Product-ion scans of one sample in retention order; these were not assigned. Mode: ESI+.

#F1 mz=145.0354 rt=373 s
62.929   27%
97.008   7%
99.044   3%
103.956   6%
121.966   100%
122.019   71%
140.030   4%
145.036   13%

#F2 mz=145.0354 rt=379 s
62.929   27%
97.008   6%
99.044   3%
103.956   8%
118.065   2%
121.966   100%
122.019   69%
140.030   5%
145.036   13%

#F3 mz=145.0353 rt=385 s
62.929   25%
97.008   5%
103.955   6%
121.966   100%
122.019   59%
140.030   4%
145.035   13%

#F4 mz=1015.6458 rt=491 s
124.037   2%
152.032   2%
156.027   1%
306.216   1%
320.230   1%
331.200   1%
345.217   2%
363.227   1%
368.181   1%
377.253   2%
416.290   5%
430.305   1%
443.300   1%
462.297   1%
481.264   1%
529.373   3%
575.382   1%
580.335   1%
594.348   1%
628.443   7%
655.457   1%
656.440   1%
673.465   2%
674.452   1%
683.485   1%
693.419   1%
699.481   12%
713.497   1%
771.466   9%
785.478   1%
789.478   6%
902.562   11%
916.583   1%
943.659   2%
998.614   1%
1015.646   100%

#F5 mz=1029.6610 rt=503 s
124.037   1%
152.033   1%
156.028   1%
317.221   1%
320.232   2%
345.217   3%
363.227   1%
365.255   1%
368.182   1%
391.270   2%
430.306   5%
431.265   1%
457.321   1%
463.254   1%
476.312   1%
481.266   1%
543.391   3%
589.392   1%
594.349   1%
642.460   6%
669.472   1%
670.460   1%
687.482   2%
688.473   1%
697.502   1%
707.436   1%
713.499   11%
785.484   10%
803.495   6%
886.650   1%
898.560   1%
916.580   11%
957.681   2%
1012.632   1%
1029.664   100%

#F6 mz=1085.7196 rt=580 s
124.035   1%
152.032   1%
156.027   1%
267.168   1%
320.231   2%
365.253   1%
368.180   1%
373.283   1%
391.268   2%
401.279   2%
419.288   1%
431.263   1%
463.251   1%
481.263   1%
486.366   5%
513.377   1%
532.372   1%
594.347   1%
599.451   3%
645.453   1%
698.520   6%
707.433   1%
725.531   1%
726.514   1%
743.542   3%
744.526   1%
753.562   1%
769.558   12%
841.543   10%
859.554   7%
954.629   1%
972.637   11%
1013.737   2%
1067.713   1%
1068.689   1%
1085.720   100%

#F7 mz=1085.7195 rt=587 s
124.037   2%
152.032   1%
156.027   1%
320.231   2%
365.252   1%
368.181   1%
373.282   1%
391.267   2%
401.278   2%
419.288   1%
431.263   1%
481.264   1%
486.367   5%
513.377   1%
532.377   1%
594.346   1%
599.450   3%
645.458   1%
698.520   7%
707.434   1%
725.535   1%
726.519   1%
743.540   2%
744.532   1%
753.564   1%
769.558   12%
841.543   9%
859.554   6%
942.703   1%
972.636   10%
1013.735   2%
1057.728   1%
1068.687   1%
1085.720   100%

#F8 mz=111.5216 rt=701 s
78.999   5%
88.004   100%
89.002   27%
97.010   100%
98.007   41%
106.015   11%
107.013   5%

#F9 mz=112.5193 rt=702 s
89.002   82%
90.001   5%
98.007   100%
99.006   10%
107.012   6%

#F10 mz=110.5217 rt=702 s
61.068   3%
72.937   5%
77.999   3%
87.004   100%
88.004   54%
96.009   28%
97.010   69%
106.015   6%

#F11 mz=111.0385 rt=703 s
71.039   4%
87.004   4%
88.004   88%
89.002   10%
91.890   4%
97.010   100%
98.007   12%
100.013   4%
106.015   15%

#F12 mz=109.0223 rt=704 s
72.937   3%
77.001   3%
77.999   7%
86.006   39%
87.004   100%
90.948   2%
95.012   10%
96.009   22%
98.014   7%
109.022   3%

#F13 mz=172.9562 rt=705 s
90.903   60%
97.008   2%
99.003   18%
108.914   5%
122.019   62%
131.930   35%
132.004   15%
144.081   7%
145.035   9%
149.941   100%
150.014   87%
167.951   7%
172.956   26%

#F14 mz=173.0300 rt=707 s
90.903   57%
99.003   17%
108.914   4%
122.019   66%
131.930   39%
132.004   16%
144.081   4%
145.036   7%
149.941   100%
150.014   92%
167.951   7%
173.030   14%

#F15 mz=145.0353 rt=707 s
62.929   29%
97.008   4%
103.956   7%
121.966   100%
122.019   52%
140.030   5%
145.035   8%

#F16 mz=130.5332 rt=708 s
56.050   4%
60.987   3%
65.911   3%
67.935   4%
72.937   5%
78.997   10%
84.044   90%
84.081   3%
85.007   21%
85.048   6%
88.932   3%
88.952   2%
94.012   6%
97.008   100%
102.013   4%
102.091   4%
108.023   14%
120.024   39%
126.164   3%
126.972   6%
128.951   2%

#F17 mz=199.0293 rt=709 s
69.070   3%
74.096   12%
78.997   6%
97.008   27%
100.076   4%
106.992   37%
120.024   3%
125.003   100%
128.951   3%
129.979   2%
130.008   8%
146.962   2%
148.019   12%
158.003   49%
176.014   34%
199.029   3%

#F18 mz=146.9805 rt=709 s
64.927   29%
97.008   3%
105.954   8%
122.019   3%
123.964   100%
124.015   62%
142.026   10%
146.981   24%

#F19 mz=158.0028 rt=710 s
78.997   9%
97.008   48%
106.992   30%
120.024   7%
125.002   100%
126.044   3%
130.008   7%
148.019   16%
158.003   2%

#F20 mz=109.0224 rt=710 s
72.937   3%
77.001   2%
77.999   6%
86.006   38%
87.004   100%
95.012   7%
96.009   20%

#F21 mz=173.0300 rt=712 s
90.903   60%
99.003   13%
108.914   4%
122.019   48%
131.930   42%
132.003   12%
144.081   3%
145.036   4%
149.941   100%
150.014   67%
167.951   7%
173.030   8%

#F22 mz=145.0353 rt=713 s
62.929   23%
78.997   3%
97.008   8%
103.955   7%
121.966   90%
122.019   100%
140.030   7%
145.035   11%

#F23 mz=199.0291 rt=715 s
69.070   2%
74.096   11%
78.997   8%
97.008   26%
100.076   3%
106.992   38%
120.024   2%
125.002   100%
128.951   3%
129.979   3%
130.008   5%
146.961   2%
148.019   10%
158.003   52%
176.013   34%
199.030   2%

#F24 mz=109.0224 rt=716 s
72.937   3%
77.001   2%
77.999   5%
86.006   38%
87.004   100%
95.012   8%
96.009   21%

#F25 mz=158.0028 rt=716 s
78.997   11%
97.008   47%
106.992   33%
120.024   4%
125.003   100%
130.008   5%
148.019   11%
158.003   2%

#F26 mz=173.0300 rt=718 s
90.903   57%
99.003   11%
108.914   5%
122.019   41%
131.930   40%
132.003   10%
144.081   5%
145.035   4%
149.941   100%
150.014   60%
167.951   8%
173.030   6%

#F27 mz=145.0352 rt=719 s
60.987   3%
62.929   12%
78.997   3%
97.008   9%
99.044   3%
103.956   4%
121.966   53%
122.019   100%
140.030   7%
145.036   8%

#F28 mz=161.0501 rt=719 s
120.023   5%
137.990   3%
138.034   100%
144.081   12%
161.050   31%

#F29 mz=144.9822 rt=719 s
62.929   13%
78.997   2%
97.008   8%
99.044   3%
104.009   2%
121.966   48%
122.019   100%
140.030   6%
144.983   5%

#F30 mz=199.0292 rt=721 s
69.070   3%
74.096   13%
78.997   6%
97.008   26%
100.076   4%
106.992   41%
125.002   100%
128.951   3%
129.979   3%
130.008   4%
146.961   2%
148.019   9%
158.003   47%
176.013   35%
199.029   2%

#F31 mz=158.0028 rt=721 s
78.997   10%
97.008   46%
106.992   32%
120.023   3%
125.002   100%
130.008   4%
148.019   8%
158.003   2%

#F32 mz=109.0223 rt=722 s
72.937   3%
77.001   2%
77.999   5%
86.006   32%
87.004   100%
95.012   6%
96.009   21%

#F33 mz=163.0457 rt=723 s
97.008   4%
116.966   6%
122.019   7%
138.034   8%
139.982   12%
140.030   100%
145.008   3%
151.018   3%
163.046   59%

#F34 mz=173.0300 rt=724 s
90.903   51%
99.003   13%
108.914   5%
122.019   51%
131.930   31%
131.974   2%
132.003   12%
144.081   7%
145.035   2%
149.941   100%
150.014   69%
167.951   9%
173.030   5%

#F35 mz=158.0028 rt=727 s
78.997   9%
97.008   46%
106.992   31%
120.024   2%
125.003   100%
130.008   3%
148.019   6%
158.004   2%

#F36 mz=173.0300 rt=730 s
90.903   53%
99.003   12%
108.914   5%
122.019   45%
131.930   30%
131.975   3%
132.004   11%
144.081   10%
145.035   2%
149.941   100%
150.014   72%
167.951   9%
173.030   4%

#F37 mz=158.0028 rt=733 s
78.997   7%
97.008   44%
106.992   29%
125.002   100%
148.019   5%

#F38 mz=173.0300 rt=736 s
90.903   47%
99.003   15%
108.914   6%
122.019   51%
131.930   26%
131.975   2%
132.004   12%
144.081   9%
149.941   100%
150.014   69%
167.951   10%
173.030   4%

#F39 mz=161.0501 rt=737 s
120.023   4%
137.989   4%
138.034   100%
144.081   12%
161.050   21%

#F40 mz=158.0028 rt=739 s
55.935   3%
78.997   8%
97.008   46%
106.992   31%
125.002   100%
148.019   4%

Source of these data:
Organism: Bacillus licheniformis
Instrument: Q Exactive Plus
Study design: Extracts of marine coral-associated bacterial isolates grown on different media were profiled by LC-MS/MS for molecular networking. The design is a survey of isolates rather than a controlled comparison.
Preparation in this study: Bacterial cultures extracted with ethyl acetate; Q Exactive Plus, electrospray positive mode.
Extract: ethyl acetate
Material: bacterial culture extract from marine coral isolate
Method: Q Exactive Plus, positive ESI
Title: 18 Bacterial Strains 03092020
Tags: marine, bacteria
